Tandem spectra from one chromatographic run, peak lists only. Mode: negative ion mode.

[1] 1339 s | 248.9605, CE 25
112.984   1000

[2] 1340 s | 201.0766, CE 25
201.076   1000, 139.112   941, 183.102   361, 139.075   360, 109.962   269, 157.086   251, 126.099   224

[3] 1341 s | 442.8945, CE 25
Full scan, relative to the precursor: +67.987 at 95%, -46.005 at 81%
102.955   1000, 257.963   447, 190.153   404, 103.977   392, 77.107   388, 110.126   377

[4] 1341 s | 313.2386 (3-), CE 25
97.480   1000, 313.238   913, 75.007   725, 114.935   641, 248.974   618, 244.897   542, 871.577   324, 190.901   303
287.933   288, 937.268   265, 207.187   256, 162.491   255, 208.202   244, 85.448   242, 147.257   223

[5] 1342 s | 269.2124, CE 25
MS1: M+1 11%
269.212   1000, 230.792   110

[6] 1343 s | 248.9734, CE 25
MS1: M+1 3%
248.973   1000, 112.984   10

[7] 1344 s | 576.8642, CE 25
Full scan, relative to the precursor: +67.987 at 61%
575.262   1000, 304.917   379, 129.665   307, 109.546   290, 142.383   271, 168.034   259, 138.731   241

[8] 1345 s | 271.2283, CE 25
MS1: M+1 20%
271.228   1000, 143.813   238, 121.137   171

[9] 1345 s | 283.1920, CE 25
283.193   1000, 264.954   430, 169.834   415

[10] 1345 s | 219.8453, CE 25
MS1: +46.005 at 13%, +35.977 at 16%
219.845   1000, 103.099   129, 123.877   119, 110.102   119, 135.962   119

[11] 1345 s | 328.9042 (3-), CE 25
146.922   1000, 575.196   962, 192.928   844, 97.477   680, 76.728   528, 136.298   499, 464.967   498, 81.913   497
94.664   492, 126.995   479, 86.811   467, 94.014   451, 122.979   448, 111.579   433, 80.521   426, 260.886   423
84.892   414

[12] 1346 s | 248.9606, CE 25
112.984   1000

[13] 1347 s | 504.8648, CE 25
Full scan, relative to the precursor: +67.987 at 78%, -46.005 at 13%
164.927   1000, 380.018   877, 263.914   821, 134.166   716

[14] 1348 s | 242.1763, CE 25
174.955   1000, 242.175   946, 146.960   185, 145.975   132, 119.024   112

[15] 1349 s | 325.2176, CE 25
325.217   1000, 97.480   187, 87.704   172, 161.366   164, 198.416   164, 178.075   159, 106.348   157, 185.886   156

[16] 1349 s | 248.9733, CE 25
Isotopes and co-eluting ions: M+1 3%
248.973   1000, 112.984   10

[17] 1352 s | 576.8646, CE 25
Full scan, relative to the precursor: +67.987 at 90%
304.914   1000, 506.052   544, 408.134   522, 155.827   484, 256.235   459, 168.079   382

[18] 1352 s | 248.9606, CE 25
112.984   1000

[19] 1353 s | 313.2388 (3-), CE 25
313.238   1000, 75.007   639, 114.935   495, 244.897   488, 248.971   361, 97.480   314, 270.277   261, 259.326   253
553.483   239, 711.652   238, 633.112   238, 122.099   235, 76.174   223, 93.222   214, 128.604   209, 121.840   206
176.909   206, 123.968   189, 116.887   188

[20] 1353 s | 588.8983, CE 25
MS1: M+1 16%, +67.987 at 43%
112.984   1000, 364.674   488, 521.205   484, 91.093   482, 163.075   455, 179.041   450, 88.007   439

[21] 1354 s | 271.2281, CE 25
271.228   1000, 197.125   229, 145.061   198, 99.128   195, 101.027   195

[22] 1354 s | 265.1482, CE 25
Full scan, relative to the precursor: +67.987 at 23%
265.148   1000, 97.481   265, 97.475   177, 174.365   130, 78.621   126, 256.257   121, 236.469   116, 84.242   113
118.018   110, 75.174   108

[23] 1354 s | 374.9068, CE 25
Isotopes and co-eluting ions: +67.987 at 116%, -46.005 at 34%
102.955   1000, 238.880   382, 97.474   298, 97.480   265, 344.966   264, 97.773   251

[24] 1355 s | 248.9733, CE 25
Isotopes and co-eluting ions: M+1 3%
248.973   1000, 112.984   10

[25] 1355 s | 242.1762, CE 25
174.955   1000, 242.176   906, 146.960   204, 114.897   143, 135.876   139, 219.959   137

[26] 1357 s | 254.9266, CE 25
186.940   1000, 78.957   135

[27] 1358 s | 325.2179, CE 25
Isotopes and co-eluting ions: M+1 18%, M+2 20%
325.217   1000, 97.479   321, 304.146   211, 162.403   189, 212.632   188, 134.555   185, 142.596   185, 118.223   184
122.314   181, 122.798   179, 255.493   174

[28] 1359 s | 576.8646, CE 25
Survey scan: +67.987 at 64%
304.914   1000, 174.955   274, 103.107   262, 90.026   248, 400.822   247, 212.007   235, 161.113   220, 107.002   208

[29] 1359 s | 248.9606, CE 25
112.984   1000

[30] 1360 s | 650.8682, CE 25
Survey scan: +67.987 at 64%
242.943   1000, 174.956   690, 310.930   360, 354.116   214, 357.426   192, 385.719   182

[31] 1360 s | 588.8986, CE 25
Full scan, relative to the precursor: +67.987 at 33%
112.984   1000, 268.166   607, 202.837   531, 151.072   514

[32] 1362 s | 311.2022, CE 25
174.955   1000, 311.198   317, 256.808   57, 146.960   46, 82.939   43, 94.062   42, 142.937   40

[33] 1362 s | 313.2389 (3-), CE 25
313.238   1000, 75.007   877, 97.481   499, 114.935   484, 248.973   462, 244.896   442, 920.512   303, 586.295   289
921.889   263, 144.919   250, 109.459   227, 366.102   223, 344.802   222, 76.512   216, 163.532   213, 147.268   207
132.076   201, 746.115   195

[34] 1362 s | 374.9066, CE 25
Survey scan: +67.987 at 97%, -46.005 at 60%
102.955   1000, 238.881   554, 180.155   280, 152.063   274, 124.054   273

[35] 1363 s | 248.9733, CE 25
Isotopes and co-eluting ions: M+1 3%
248.973   1000, 112.984   10

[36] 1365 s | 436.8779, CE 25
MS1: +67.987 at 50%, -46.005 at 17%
97.480   1000, 81.398   764, 174.956   743, 138.941   711, 132.178   681

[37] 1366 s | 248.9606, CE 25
112.984   1000

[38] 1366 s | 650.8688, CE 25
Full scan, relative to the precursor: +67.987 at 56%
242.943   1000, 174.955   736, 277.170   255, 176.155   238, 406.441   218

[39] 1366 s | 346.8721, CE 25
248.974   1000, 121.825   249, 156.157   244, 88.355   239, 150.704   206, 97.269   203, 306.588   197, 214.422   195
244.332   189, 82.786   183

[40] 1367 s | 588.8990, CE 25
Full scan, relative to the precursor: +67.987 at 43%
112.984   1000, 97.479   759, 95.441   467, 113.017   415

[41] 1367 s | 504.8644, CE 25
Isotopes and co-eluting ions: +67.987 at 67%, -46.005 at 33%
164.926   1000, 328.729   913, 232.917   885, 194.064   783, 390.000   771, 502.216   760, 270.135   749, 115.000   728
198.233   688, 184.089   680

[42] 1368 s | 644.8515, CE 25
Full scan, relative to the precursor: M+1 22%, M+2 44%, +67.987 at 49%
304.914   1000, 97.477   210, 478.220   156

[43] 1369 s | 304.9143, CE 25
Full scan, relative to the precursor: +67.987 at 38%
174.956   1000, 146.961   153, 97.480   125, 111.395   84, 90.320   74, 110.496   60

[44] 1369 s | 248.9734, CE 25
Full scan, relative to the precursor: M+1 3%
248.973   1000, 112.984   10

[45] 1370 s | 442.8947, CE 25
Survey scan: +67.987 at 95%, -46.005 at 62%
102.955   1000, 347.715   726, 307.091   722, 434.090   626, 87.112   563

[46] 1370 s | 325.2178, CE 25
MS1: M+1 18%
325.218   1000, 97.480   264, 266.722   161

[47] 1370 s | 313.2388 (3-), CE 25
313.240   1000, 244.897   944, 75.006   875, 97.481   685, 114.935   618, 248.974   449, 578.465   347, 547.960   345
331.384   336, 771.733   319, 217.214   317, 534.797   301, 118.479   293, 470.110   293, 148.173   287, 540.598   287
328.845   284

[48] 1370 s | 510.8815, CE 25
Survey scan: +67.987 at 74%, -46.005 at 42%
102.955   1000, 349.577   705, 78.602   701, 171.612   667, 91.807   660, 379.262   643, 121.994   633, 97.482   600

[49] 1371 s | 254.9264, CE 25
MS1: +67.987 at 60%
186.940   1000, 78.957   113, 155.204   67

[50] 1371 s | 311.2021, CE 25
174.955   1000, 311.198   395, 146.961   107, 187.018   56

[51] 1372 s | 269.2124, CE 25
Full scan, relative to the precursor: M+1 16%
269.212   1000, 94.002   117

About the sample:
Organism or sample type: Homo sapiens
MS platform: Thermo Q Exactive Orbitrap
Medium: DMEM with 10% fetal bovine serum
Method: negative ion mode
Strain: RCC4
Extract: methanol-chloroform lipid extraction
Material: renal cancer cells
Genotype: STBD1 knockdown (shSTBD1)
Study: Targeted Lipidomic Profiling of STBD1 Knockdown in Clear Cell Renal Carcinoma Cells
